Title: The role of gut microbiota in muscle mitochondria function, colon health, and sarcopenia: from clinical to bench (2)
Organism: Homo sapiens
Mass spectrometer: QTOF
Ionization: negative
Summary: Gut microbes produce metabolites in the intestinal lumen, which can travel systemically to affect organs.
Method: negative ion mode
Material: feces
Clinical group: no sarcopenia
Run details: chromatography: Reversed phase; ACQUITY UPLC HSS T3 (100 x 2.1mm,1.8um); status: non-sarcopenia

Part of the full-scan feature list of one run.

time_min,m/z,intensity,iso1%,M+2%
5.99,413.199,1.2e3,-,-
5.99,257.082,8.6e2,-,-
5.99,578.294,5.4e2,-,-
6.00,407.207,5.9e2,-,-
6.00,497.289,3.8e2,-,-
6.00,179.841,3.9e2,-,-
6.00,119.037,2.9e2,-,-
6.01,464.301,5.6e2,-,-
6.02,585.308,3.9e2,-,-
6.03,579.261,2.9e2,-,-
6.05,480.309,3.7e2,-,-
6.05,365.059,3.4e2,-,-
6.05,597.268,3.0e2,-,-
6.05,219.796,2.9e2,-,-
6.05,354.008,1.3e3,-,-
6.05,330.086,9.5e2,-,-
6.05,356.006,9.3e2,-,-
6.05,391.982,7.5e2,-,-
6.05,389.985,7.3e2,-,-
6.05,167.144,5.5e2,-,-
6.05,314.116,5.0e2,-,-
6.05,379.175,2.9e2,-,-
6.06,571.291,5.6e2,-,-
6.06,634.284,4.1e2,-,-
6.06,215.165,2.9e2,-,-
6.07,363.942,3.9e2,-,-
6.08,125.874,3.5e2,-,-
6.09,405.263,3.4e2,-,-
6.09,186.121,3.1e2,-,-
6.09,981.014,2.5e2,-,-
6.10,315.127,4.8e2,-,-
6.10,591.225,3.2e2,-,-
6.10,269.136,2.9e2,-,-
6.10,495.331,9.2e2,45,-
6.10,471.284,4.6e2,-,-
6.10,311.998,4.3e2,-,-
6.11,555.294,1.2e3,33,-
6.11,636.300,1.0e3,41,-
6.11,353.232,5.8e2,-,-
6.11,573.305,5.6e2,-,-
6.11,194.956,3.9e2,-,-
6.11,609.281,3.7e2,-,-
6.11,103.977,3.2e2,-,-
6.11,735.397,2.9e2,-,-
6.12,275.186,3.1e2,-,-
6.12,206.975,3.1e2,-,-
6.13,527.264,6.7e2,-,-
6.13,456.223,4.8e2,-,-
6.14,495.241,5.2e2,-,-
6.14,110.984,2.8e2,-,-
6.14,136.892,2.6e2,-,-
6.15,171.102,2.8e2,-,-
6.15,393.192,4.0e2,-,-
6.16,298.145,7.2e2,-,-
6.16,241.793,2.5e2,-,-
6.17,443.256,1.3e3,36,30
6.17,364.938,3.2e2,-,-
6.18,470.274,5.4e2,-,-
6.18,391.211,5.2e2,-,-
6.18,568.300,4.1e2,-,-
6.18,634.887,2.8e2,-,-
6.19,409.222,8.6e2,-,-
6.19,585.308,3.6e2,-,-
6.20,493.222,9.5e2,-,-
6.20,556.218,6.9e2,-,-
6.20,166.865,4.2e2,-,-
6.20,525.251,1.1e3,31,-
6.20,243.160,3.5e2,-,-
6.21,413.199,9.8e2,-,-
6.21,467.210,9.3e2,-,-
6.21,520.327,4.5e2,-,-
6.21,299.004,2.4e2,-,-
6.22,515.227,7.3e2,-,-
6.22,129.092,4.4e2,-,-
6.22,224.827,3.5e2,-,-
6.23,541.282,5.2e2,-,-
6.23,217.850,4.5e2,-,-
6.23,270.974,2.9e2,-,-
6.23,981.015,2.6e2,-,-
6.24,249.015,7.7e2,-,-
6.25,159.044,5.7e2,-,-
6.25,158.847,2.8e2,-,-
6.25,371.189,7.5e2,-,-
6.25,589.301,4.0e2,-,-
6.26,515.299,7.8e2,-,-
6.26,578.295,7.5e2,-,-
6.26,359.076,3.3e2,-,-
6.27,192.958,9.8e2,-,-
6.27,222.831,4.1e2,-,-
6.27,299.185,3.2e2,-,-
6.28,173.013,3.3e2,-,-
6.29,110.984,3.0e2,-,-
6.29,527.265,2.9e2,-,-
6.29,189.860,2.6e2,-,-
6.30,636.234,1.3e3,35,-
6.30,589.231,3.5e2,-,-
6.30,529.868,2.7e2,-,-
6.30,257.175,4.1e2,-,-
6.30,255.159,3.7e2,-,-
6.30,183.102,3.6e2,-,-
6.31,441.240,8.5e2,-,-
6.31,119.037,3.1e2,-,-
6.31,571.222,3.0e2,-,-
6.31,581.276,2.7e2,-,-
6.32,411.237,7.0e2,-,-
6.32,571.327,2.9e2,-,-
6.32,254.948,2.3e2,-,-
6.33,287.092,1.1e3,-,-
6.33,350.087,5.4e2,-,-
6.33,256.822,4.9e2,-,-
6.33,518.311,2.3e2,-,-
6.34,415.215,1.0e3,-,-
6.34,513.286,7.8e2,-,-
6.34,409.258,4.8e2,-,-
6.35,141.128,9.1e2,-,-
6.35,412.233,5.5e2,-,-
6.35,231.159,3.7e2,-,-
6.36,523.236,7.3e2,-,-
6.36,634.888,2.4e2,-,-
6.37,570.340,6.9e2,51,-
6.38,463.305,5.8e2,-,-
6.38,103.977,3.7e2,-,-
6.38,241.793,3.0e2,-,-
6.39,363.941,3.8e2,-,-
6.39,552.352,6.2e2,-,-
6.39,549.377,5.8e2,-,-
6.39,525.334,4.1e2,-,-
6.39,241.144,3.9e2,-,-
6.39,411.183,3.4e2,-,-
6.40,487.236,1.3e3,30,-
6.40,195.933,8.3e2,-,-
6.40,182.930,4.5e2,-,-
6.40,222.835,3.3e2,-,-
6.42,527.348,1.2e3,-,-
6.42,327.217,3.8e2,-,-
6.42,222.831,3.6e2,-,-
6.42,529.280,3.1e2,-,-
6.43,317.148,3.3e2,-,-
6.44,511.235,6.5e2,-,-
6.44,587.285,5.6e2,-,-
6.44,581.277,2.9e2,-,-
6.44,263.128,1.1e3,-,-
6.44,114.934,3.4e2,-,-
6.44,255.159,2.7e2,-,-
6.45,515.301,3.3e2,-,-
6.45,143.991,2.8e2,-,-
6.45,571.327,2.7e2,-,-
6.47,573.238,1.3e3,35,-
6.48,509.346,3.8e2,-,-
6.48,110.984,2.8e2,-,-
6.49,698.409,9.1e2,-,-
6.49,671.390,7.6e2,-,-
6.49,416.198,3.3e2,-,-
6.49,634.887,2.7e2,-,-
6.50,554.202,1.3e3,26,-
6.50,695.435,1.2e3,-,-
6.50,447.331,7.2e2,-,-
6.50,329.232,3.6e2,-,-
6.50,393.225,3.6e2,-,-
6.50,539.266,3.4e2,-,-
6.51,491.207,9.0e2,-,-
6.51,415.214,5.9e2,-,-
6.51,363.179,4.9e2,-,-
6.51,527.182,4.2e2,-,-
6.52,499.916,2.8e2,-,-
6.52,567.193,2.8e2,-,-
6.53,565.282,8.6e2,-,-
6.53,552.352,5.1e2,-,-
6.53,257.175,3.3e2,-,-
6.54,222.830,3.5e2,-,-
6.55,411.184,8.0e2,-,-
6.55,494.226,4.1e2,-,-
6.56,555.297,6.0e2,-,-
6.56,315.179,5.8e2,-,-
6.58,513.287,3.0e2,-,-
6.59,327.217,1.1e3,-,-
6.59,467.299,6.7e2,-,-
6.59,369.173,5.4e2,-,-
6.59,407.279,5.2e2,-,-
6.59,363.940,3.8e2,-,-
6.59,326.013,3.0e2,-,-
6.60,440.227,4.9e2,-,-
6.60,511.269,3.8e2,-,-
6.60,197.963,2.5e2,-,-
6.63,511.265,2.9e2,-,-
6.64,191.858,3.9e2,-,-
6.65,405.263,8.3e2,-,-
6.66,241.144,4.2e2,-,-
6.66,570.316,3.0e2,-,-
6.68,255.159,8.3e2,-,-
6.68,581.276,4.8e2,-,-
6.68,209.903,4.1e2,-,-
6.68,389.268,3.4e2,-,-
6.69,473.302,1.4e3,23,27
6.69,500.321,7.9e2,-,-
6.69,409.224,3.3e2,-,-
6.69,364.937,3.2e2,-,-
6.69,438.213,3.0e2,-,-
6.69,410.217,1.1e3,-,-
6.69,407.245,3.2e2,-,-
6.69,523.235,2.8e2,-,-
6.69,270.974,2.5e2,-,-
6.70,393.227,1.2e3,-,-
6.70,407.279,1.2e3,-,-
6.70,198.907,6.2e2,-,-
6.70,166.865,2.5e2,-,-
6.71,467.209,1.1e3,31,-
6.71,298.145,8.3e2,-,-
6.71,497.289,5.9e2,-,-
6.71,243.160,5.6e2,-,-
6.71,578.294,4.9e2,-,-
6.71,281.247,3.1e2,-,-
6.71,571.327,3.0e2,-,-
6.72,119.947,4.2e2,-,-
6.72,329.232,2.7e2,-,-
6.73,173.012,3.2e2,-,-
6.73,222.838,2.4e2,-,-
6.74,375.184,1.1e3,-,-
6.74,258.819,3.2e2,-,-
6.74,589.233,1.0e3,37,-
6.75,202.153,8.4e2,-,-
6.75,454.203,4.4e2,-,-
6.75,206.975,3.7e2,-,-
6.76,513.286,3.9e2,-,-
6.77,259.191,5.7e2,-,-
6.78,211.000,3.1e2,-,-
6.78,143.991,2.4e2,-,-
6.79,371.198,1.0e3,-,-
6.79,176.837,3.9e2,-,-
6.79,191.857,3.4e2,-,-
6.79,463.305,3.0e2,-,-
6.79,256.821,3.8e2,-,-
6.79,373.198,3.4e2,-,-
6.82,438.212,4.5e2,-,-
6.83,605.403,5.7e2,-,-
6.84,579.261,5.3e2,-,-
6.84,538.321,4.7e2,-,-
6.84,255.159,2.9e2,-,-
6.84,719.396,2.8e2,-,-
6.84,197.962,2.4e2,-,-
6.84,417.321,7.9e2,-,-
6.84,410.219,6.7e2,-,-
6.84,563.266,3.6e2,-,-
6.85,329.233,1.4e3,-,-
6.85,511.267,6.5e2,-,-
6.85,349.200,5.3e2,-,-
6.86,183.139,6.0e2,-,-
6.86,393.276,5.3e2,-,-
6.86,389.195,3.5e2,-,-
6.86,425.199,2.9e2,-,-
6.86,270.974,2.8e2,-,-
6.87,260.946,3.6e2,-,-
6.88,369.173,9.2e2,-,-
6.88,170.887,8.3e2,-,-
6.88,391.284,1.4e3,29,-
6.88,405.263,5.8e2,-,-
6.88,445.253,3.5e2,-,-
6.88,768.861,2.7e2,-,-
6.89,443.256,1.3e3,-,-
6.89,470.274,6.0e2,-,-
6.89,531.298,3.6e2,-,-
6.89,258.819,2.9e2,-,-
6.90,182.929,3.2e2,-,-
6.91,335.185,9.9e2,-,-
6.91,369.134,4.2e2,-,-
6.91,191.858,3.3e2,-,-
6.91,243.790,2.8e2,-,-
6.92,515.303,3.3e2,-,-
6.92,828.472,3.1e2,-,-
6.93,479.300,5.6e2,-,-
6.93,145.865,4.8e2,-,-
6.93,187.134,4.5e2,-,-
6.93,513.287,3.4e2,-,-
6.93,222.830,3.3e2,-,-
6.93,185.117,2.8e2,-,-
6.94,539.230,3.6e2,-,-
6.94,499.916,3.3e2,-,-
6.94,529.866,3.0e2,-,-
6.95,448.305,5.7e2,-,-
6.95,634.888,3.4e2,-,-
6.95,78.960,2.3e2,-,-
6.96,391.212,3.9e2,-,-
6.97,465.320,7.3e2,-,-
6.97,591.190,5.9e2,-,-
6.97,635.178,3.5e2,-,-
6.97,446.229,3.4e2,-,-
6.98,943.488,9.4e2,45,-
6.98,965.469,9.1e2,59,-
6.98,509.193,7.5e2,36,-
6.98,569.208,6.3e2,-,-
6.98,167.107,4.3e2,-,-
6.98,189.861,3.6e2,-,-
6.98,281.248,2.9e2,-,-
6.98,135.895,4.3e2,-,-
6.99,572.184,6.3e2,-,-
6.99,925.477,3.7e2,-,-
6.99,555.327,3.2e2,-,-
7.00,143.108,7.1e2,-,-
7.00,395.242,5.3e2,-,-
7.00,285.207,2.8e2,-,-
7.01,389.269,4.1e2,-,-
7.02,399.219,3.4e2,-,-
7.03,569.313,1.1e3,39,-
7.03,383.198,7.6e2,-,-
7.03,405.263,5.0e2,-,-
7.03,257.175,8.2e2,-,-
7.04,364.938,4.9e2,-,-
7.05,115.921,2.7e2,-,-
7.06,315.253,7.7e2,-,-
7.06,269.175,5.5e2,-,-
7.06,351.217,5.1e2,-,-
7.07,555.322,3.0e2,-,-
7.07,369.096,2.7e2,-,-
7.08,427.261,1.1e3,-,-
7.08,155.144,8.4e2,-,-
7.08,429.258,3.4e2,-,-
7.08,119.947,3.2e2,-,-
7.09,403.269,5.7e2,-,-
7.09,768.862,2.3e2,-,-
7.10,269.248,4.5e2,-,-
7.10,571.328,4.2e2,-,-
7.10,530.295,4.1e2,-,-
7.10,519.147,3.0e2,-,-
7.11,498.078,6.6e2,-,-
7.11,464.099,6.0e2,-,-
7.11,422.213,5.3e2,-,-
7.11,419.241,3.8e2,-,-
7.12,462.102,8.7e2,-,-
7.12,500.075,7.2e2,-,-
7.12,395.194,4.6e2,-,-
7.13,327.217,7.7e2,-,-
7.13,487.318,4.8e2,-,-
7.13,383.279,7.8e2,-,-
7.13,511.362,7.4e2,-,-
7.13,359.234,5.0e2,-,-
7.15,407.243,1.2e3,26,-
7.15,315.253,1.1e3,-,-
7.15,448.305,7.3e2,-,-
7.15,410.228,5.7e2,-,-
7.15,178.834,3.1e2,-,-
7.16,115.921,4.2e2,-,-
7.16,653.290,3.9e2,-,-
7.17,153.868,1.1e3,-,-
7.17,652.296,7.6e2,-,-
7.17,613.298,6.3e2,-,-
7.17,689.283,4.8e2,-,-
7.17,393.227,4.4e2,-,-
7.17,671.291,3.4e2,-,-
7.17,691.243,3.1e2,-,-
7.17,236.105,3.0e2,-,-
7.18,155.865,8.4e2,-,-
7.18,356.170,8.1e2,-,-
7.18,221.155,3.6e2,-,-
7.18,676.291,3.6e2,-,-
7.18,537.325,3.3e2,-,-
7.18,496.063,1.3e3,-,-
7.18,498.060,1.1e3,-,-
7.18,420.199,5.7e2,-,-
7.18,417.225,4.6e2,-,-
7.18,393.180,3.6e2,-,-
7.18,500.058,3.5e2,-,-
7.19,398.217,4.6e2,-,-
7.19,513.287,4.1e2,-,-
7.19,195.767,3.1e2,-,-
7.20,533.358,9.2e2,-,-
7.20,223.134,4.7e2,-,-
7.21,427.256,5.8e2,-,-
7.21,117.020,4.2e2,-,-
7.21,197.963,2.9e2,-,-
7.22,471.271,8.1e2,-,-
7.22,364.938,3.7e2,-,-
7.23,425.245,9.9e2,-,-
7.23,779.544,9.7e2,54,-
7.23,399.219,8.9e2,-,-
7.23,550.110,7.3e2,-,-
7.23,552.107,7.3e2,-,-
7.23,474.245,5.8e2,-,-
7.23,485.257,4.6e2,-,-
7.23,983.990,4.4e2,-,-
7.23,537.229,3.7e2,-,-
7.23,447.226,3.3e2,-,-
7.23,257.175,3.0e2,-,-
7.23,655.396,1.4e3,39,35
7.23,571.178,3.8e2,-,-
7.23,449.288,3.7e2,-,-
7.23,529.867,3.0e2,-,-
7.24,407.279,6.8e2,-,-
7.24,511.271,3.8e2,-,-
7.25,427.215,1.3e3,31,-
7.26,141.017,1.0e3,-,-
7.26,243.791,3.5e2,-,-
7.26,634.888,3.1e2,-,-
7.27,182.930,2.8e2,-,-
7.28,353.232,5.5e2,-,-
7.28,281.247,4.3e2,-,-
7.28,189.860,3.5e2,-,-
7.28,211.946,9.1e2,-,-
7.28,119.947,3.9e2,-,-
7.28,194.956,3.7e2,-,-
7.28,193.815,3.5e2,-,-
